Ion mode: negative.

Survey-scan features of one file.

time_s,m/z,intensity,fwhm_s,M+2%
704,197.814,2.4e1,6,-
704,816.498,7.1e0,4,-
705,120.900,3.0e0,3,-
705,405.273,1.8e1,6,-
705,114.937,1.3e1,9,-
705,190.922,6.1e0,6,-
706,168.839,1.5e1,4,-
706,151.875,6.1e0,4,-
706,170.837,2.4e1,4,-
706,705.505,3.0e0,5,-
707,102.950,2.5e1,11,-
708,143.871,7.0e0,5,-
708,103.922,9.0e0,3,-
709,134.894,3.3e1,10,-
709,127.869,1.8e1,3,-
709,229.016,7.1e0,4,-
709,172.866,9.0e0,3,-
710,137.008,2.9e1,9,-
710,172.833,1.6e1,12,-
710,216.853,1.1e1,4,-
710,199.861,9.7e0,5,-
710,155.869,6.5e0,6,-
710,297.153,2.5e1,10,-
710,102.945,2.2e1,5,-
710,134.986,9.1e0,7,-
711,118.992,5.8e0,6,-
711,405.266,2.2e1,3,-
711,118.929,1.3e1,3,-
711,178.983,7.1e0,4,-
711,174.826,7.1e0,9,-
711,132.901,4.1e0,7,-
712,160.843,1.7e1,4,-
712,146.927,1.0e1,5,-
712,188.857,6.1e0,6,-
712,100.931,3.9e1,4,-
712,654.379,6.1e0,6,-
713,117.931,2.6e1,4,-
713,485.288,1.7e1,9,-
713,123.902,7.1e0,6,-
713,297.159,2.7e1,4,-
713,125.930,1.6e1,8,-
713,189.861,5.1e0,4,-
714,141.873,1.5e1,3,-
715,127.873,2.0e1,6,-
715,103.922,1.0e1,3,-
715,270.864,4.1e0,4,-
715,114.937,1.9e1,6,-
715,173.872,1.1e1,6,-
715,146.938,9.1e0,3,-
716,101.931,1.2e1,2,-
716,170.838,2.2e1,11,-
716,174.866,1.7e1,6,-
716,179.843,1.0e1,3,-
717,183.012,1.1e1,4,-
717,180.869,1.0e1,4,-
717,143.863,8.1e0,3,-
717,929.395,4.1e0,3,-
718,160.845,2.3e1,3,-
718,136.894,1.4e1,3,-
718,187.983,6.1e0,6,-
718,199.803,1.0e1,4,-
719,101.935,5.2e0,5,-
719,122.895,5.0e0,3,-
720,134.893,2.9e1,4,-
720,173.869,7.1e0,4,-
720,325.183,6.1e0,4,-
721,311.169,2.0e1,7,-
721,485.280,1.5e1,13,-
721,114.936,1.0e1,6,-
722,123.902,8.1e0,4,-
722,206.976,1.5e1,4,-
722,125.930,1.4e1,4,-
723,134.897,2.9e1,24,-
724,117.929,3.5e1,46,-
724,125.877,2.8e1,7,-
724,195.816,1.8e1,9,-
724,168.836,1.2e1,4,-
725,126.934,5.1e0,7,-
725,227.797,3.0e0,3,-
725,134.893,2.9e1,6,-
725,405.266,2.2e1,3,-
725,197.858,7.1e0,5,-
726,195.811,1.7e1,11,-
726,114.933,1.4e1,8,-
726,160.843,1.9e1,7,-
726,153.871,1.3e1,5,-
727,125.926,1.1e1,4,-
727,127.875,1.7e1,5,-
728,113.932,7.1e0,6,-
728,183.016,9.1e0,13,-
729,102.949,2.5e1,9,-
729,141.869,1.3e1,6,-
729,178.981,7.7e0,9,-
729,103.924,7.3e0,3,-
729,143.865,6.1e0,5,-
730,199.803,1.5e1,3,-
730,179.842,6.1e0,5,-
731,170.834,2.5e1,15,-
731,182.860,5.1e0,6,-
731,127.871,1.5e1,6,-
731,135.897,9.1e0,4,-
731,118.996,8.1e0,14,-
732,125.875,2.4e1,7,-
732,210.947,3.0e0,4,-
733,144.921,2.0e1,3,-
733,112.982,9.1e0,8,-
733,155.867,5.1e0,8,-
734,197.811,2.2e1,6,-
734,339.204,7.1e0,3,-
734,816.497,6.1e0,6,-
735,102.948,2.1e1,4,-
735,446.245,8.1e0,3,-
736,199.860,1.3e1,4,-
736,265.134,7.1e0,4,-
737,137.010,3.1e1,26,-
737,445.242,2.3e1,6,-
737,199.806,8.1e0,4,-
737,118.903,7.1e0,4,-
738,118.931,1.7e1,3,-
738,179.843,7.8e0,4,-
738,134.987,7.1e0,5,-
738,123.907,6.1e0,3,-
739,125.930,1.8e1,4,-
739,136.899,1.5e1,4,-
739,174.869,1.4e1,11,-
739,118.992,7.1e0,8,-
739,127.869,1.4e1,6,-
740,137.007,2.5e1,4,-
740,161.870,9.1e0,6,-
740,421.245,5.1e0,4,-
740,180.870,1.1e1,6,-
741,178.985,1.0e1,4,-
742,114.938,1.7e1,19,-
742,168.840,1.9e1,7,-
742,125.928,1.5e1,12,-
742,172.866,1.4e1,4,-
742,173.869,8.1e0,3,-
743,160.844,2.2e1,5,-
743,163.864,1.6e1,7,-
743,446.254,4.3e0,5,-
744,162.839,1.6e1,9,-
744,485.281,2.8e1,3,-
744,162.985,9.1e0,4,-
745,445.244,2.4e1,6,-
745,112.987,1.0e1,8,-
745,405.272,2.1e1,3,-
745,135.902,5.1e0,5,-
745,713.156,4.1e0,3,-
746,125.933,1.3e1,4,-
746,815.502,1.0e1,4,-
746,273.792,6.1e0,3,-
746,126.932,3.0e0,5,-
747,114.931,1.1e1,3,-
747,161.860,1.0e1,4,-
747,128.932,5.1e0,8,-
748,127.870,1.8e1,14,-
749,421.215,4.0e0,3,-
750,100.933,4.2e1,39,-
750,485.272,3.5e1,4,-
750,112.985,8.1e0,2,-
750,103.924,6.1e0,6,-
751,114.934,1.2e1,8,-
751,162.834,1.0e1,4,-
751,159.875,8.1e0,8,-
751,831.501,4.1e0,6,-
752,341.715,4.1e0,5,-
753,161.865,1.5e1,5,-
753,206.973,1.2e1,7,-
754,216.855,1.4e1,5,-
754,199.805,9.1e0,8,-
754,137.008,3.9e1,3,-
754,162.840,2.0e1,9,-
754,129.867,4.1e0,4,-
755,199.852,2.3e1,3,-
755,125.875,1.9e1,6,-
755,312.174,1.5e1,6,-
755,421.253,3.0e0,4,-
756,102.949,2.0e1,17,-
756,195.810,1.8e1,6,-
756,162.987,1.0e1,8,-
756,145.921,5.1e0,4,-
756,169.894,8.1e0,3,-
756,101.936,7.1e0,5,-
757,183.017,1.2e1,2,-
757,164.833,7.1e0,3,-
757,445.240,3.1e1,4,-
757,170.834,2.6e1,19,-
757,159.870,1.2e1,7,-
757,341.730,6.1e0,5,-
757,123.908,6.1e0,6,-
758,272.806,5.1e0,3,-
758,199.804,1.0e1,8,-
759,405.279,2.4e1,6,-
759,486.293,1.7e1,7,-
759,178.970,7.1e0,4,-
759,134.895,3.9e1,25,-
759,277.218,5.1e0,6,-
760,209.832,3.0e0,6,-
760,161.869,1.1e1,3,-
760,127.874,9.5e0,3,-
761,125.929,1.9e1,15,-
761,168.837,1.4e1,6,-
761,485.290,4.2e1,4,-
761,125.877,1.9e1,3,-
761,160.842,1.7e1,6,-
762,118.927,1.0e1,5,-
762,742.483,4.1e0,4,-
762,104.925,3.0e0,4,-
763,136.891,1.7e1,6,-
764,272.794,1.0e1,5,-
765,445.238,1.5e1,4,-
765,250.154,4.1e0,5,-
765,312.175,1.3e1,5,-
765,103.923,6.1e0,6,-
766,199.856,1.8e1,6,-
766,137.011,2.7e1,5,-
767,168.835,2.0e1,4,-
767,741.484,1.2e1,5,-
767,100.932,3.9e1,8,-
767,815.485,1.6e1,5,-
767,183.019,1.2e1,4,-
767,206.974,1.1e1,10,-
768,309.173,2.7e1,6,-
768,162.984,1.2e1,5,-
768,155.869,8.5e0,5,-
768,405.266,2.3e1,5,-
769,272.796,6.1e0,4,-
769,178.867,6.1e0,2,-
770,168.840,1.5e1,6,-
770,125.931,1.5e1,3,-
770,159.873,1.0e1,5,-
770,206.978,9.9e0,4,-
771,135.897,8.1e0,8,-
771,312.176,1.4e1,5,-
771,183.011,9.1e0,6,-
772,136.892,2.5e1,8,-
772,134.893,3.8e1,8,-
772,405.269,2.7e1,3,-
772,741.480,9.1e0,4,-
773,144.924,1.3e1,15,-
773,197.813,1.2e1,4,-
773,250.149,7.1e0,5,-
774,172.833,3.3e1,14,-
774,137.008,2.4e1,5,-
774,123.903,8.1e0,8,-
775,118.991,5.1e0,7,-
775,141.877,5.1e0,3,-
775,312.174,1.2e1,5,-
775,250.153,8.1e0,6,-
776,174.831,9.6e0,3,-
776,113.923,8.4e0,6,-
776,210.819,5.1e0,8,-
777,141.866,8.1e0,6,-
777,310.180,7.1e0,4,-
777,114.933,1.3e1,4,-
777,270.881,4.1e0,3,-
778,137.010,2.2e1,3,-
778,125.874,1.4e1,7,-
778,189.865,6.1e0,7,-
778,180.872,5.4e0,3,-
779,160.843,2.0e1,16,-
779,216.854,1.2e1,10,-
779,183.015,9.5e0,4,-
779,293.180,7.1e0,4,-
779,150.908,5.1e0,6,-
779,103.923,7.1e0,8,-
779,173.861,6.0e0,3,-
780,309.179,2.4e1,8,-
780,208.829,1.2e1,5,-
780,381.235,6.1e0,4,-
780,637.159,6.1e0,5,-
780,118.997,7.1e0,7,-
781,486.297,1.9e1,4,-
781,200.853,1.2e1,4,-
781,518.960,5.1e0,3,-
781,773.502,4.1e0,4,-
781,145.928,7.1e0,4,-
782,169.874,8.1e0,7,-
783,263.170,1.5e1,4,-
783,313.161,6.1e0,5,-
783,265.150,8.8e0,8,-
783,179.842,3.0e0,6,-
784,164.838,7.1e0,5,-
784,165.866,3.0e0,5,-
785,210.821,5.1e0,4,-
786,405.268,2.5e1,7,-
786,101.934,1.1e1,6,-
786,125.868,1.1e1,4,-
786,145.932,1.1e1,5,-
786,113.922,8.1e0,4,-
786,123.902,5.1e0,4,-
787,174.866,1.7e1,6,-
787,102.949,1.3e1,3,-
787,741.472,1.0e1,4,-
787,172.836,2.3e1,4,-
788,137.012,2.4e1,9,-
788,486.282,2.3e1,8,-
788,125.925,1.9e1,4,-
788,197.851,9.6e0,6,-
788,134.895,4.1e1,8,-
788,168.838,2.1e1,10,-
788,175.865,5.1e0,6,-
789,199.802,9.1e0,13,-
789,711.447,4.1e0,4,-
789,101.928,8.7e0,4,-
790,136.891,2.0e1,4,-
790,113.927,8.2e0,4,-
790,339.194,5.1e0,5,-
791,263.169,2.6e1,10,-
791,102.945,2.0e1,8,-
791,197.808,1.5e1,3,-
791,125.872,1.1e1,13,-
791,134.982,4.7e0,4,-
792,114.945,7.8e0,4,-
793,100.934,4.2e1,7,-
793,160.846,1.3e1,6,-
793,174.870,1.2e1,6,-
793,127.869,9.1e0,5,-
793,200.854,1.9e1,5,-
793,146.931,1.1e1,6,-
794,405.264,2.3e1,6,-
794,122.901,5.1e0,4,-
794,265.153,5.1e0,4,-
795,120.902,5.8e0,9,-
795,299.783,4.1e0,4,-
795,174.828,9.6e0,3,-
796,741.487,1.6e1,8,-
796,136.897,1.5e1,7,-
796,132.868,3.0e0,6,-
796,263.164,1.5e1,5,-
796,123.905,8.1e0,6,-
796,201.858,7.1e0,4,-
797,113.929,8.1e0,5,-
797,192.833,4.1e0,4,-
797,161.867,1.4e1,3,-
798,125.928,2.1e1,13,-
798,144.925,1.3e1,8,-
798,200.860,1.2e1,5,-
798,312.176,9.1e0,4,-
798,125.933,2.4e1,4,-
799,195.812,1.4e1,5,-
799,421.225,8.1e0,5,-
799,118.991,6.1e0,5,-
799,699.472,5.1e0,6,-
799,168.843,2.1e1,5,-
800,134.897,3.7e1,9,-
800,311.176,2.9e1,7,-
800,199.851,2.2e1,5,-
800,429.799,8.6e0,3,-
800,170.834,2.9e1,15,-
800,816.504,1.1e1,5,-
800,313.168,6.1e0,4,-
801,137.009,2.7e1,27,-
801,182.857,5.1e0,5,-
801,405.269,2.3e1,5,-
801,263.171,9.1e0,8,-
802,101.933,1.3e1,12,-
802,200.853,1.4e1,4,-
802,146.941,1.0e1,4,-
803,144.925,1.6e1,4,-
804,119.908,3.0e0,2,-
805,208.830,1.1e1,4,-
806,160.852,1.1e1,3,-
806,118.906,8.6e0,4,-
806,125.874,1.1e1,4,-
806,142.937,8.2e0,6,-
806,128.931,8.1e0,7,-
806,163.869,7.8e0,10,-
807,421.219,5.2e0,5,-
807,189.865,1.1e1,6,-
808,486.286,1.9e1,5,-
808,162.989,1.0e1,4,-
808,178.985,6.1e0,4,-
808,114.936,2.2e1,5,-
808,210.823,6.1e0,5,-
808,929.467,3.0e0,5,-
809,101.937,1.2e1,4,-
810,405.272,2.7e1,10,-
810,112.985,1.4e1,6,-
810,118.927,1.3e1,5,-
810,128.926,7.4e0,6,-
810,195.810,9.1e0,5,-
810,477.177,4.1e0,4,-
810,120.909,4.1e0,4,-
811,144.926,1.3e1,6,-
811,160.846,1.3e1,6,-
811,200.853,1.0e1,5,-
811,104.927,4.1e0,6,-
811,170.838,2.8e1,7,-
811,125.932,1.4e1,4,-
811,176.869,8.4e0,4,-
812,201.856,8.0e0,10,-
812,127.872,7.2e0,4,-
812,496.724,7.1e0,8,-
812,299.267,4.1e0,5,-
812,197.806,9.4e0,7,-
813,325.188,1.7e1,5,-
813,162.838,8.1e0,3,-
813,343.726,4.1e0,4,-
813,637.259,1.0e1,4,-
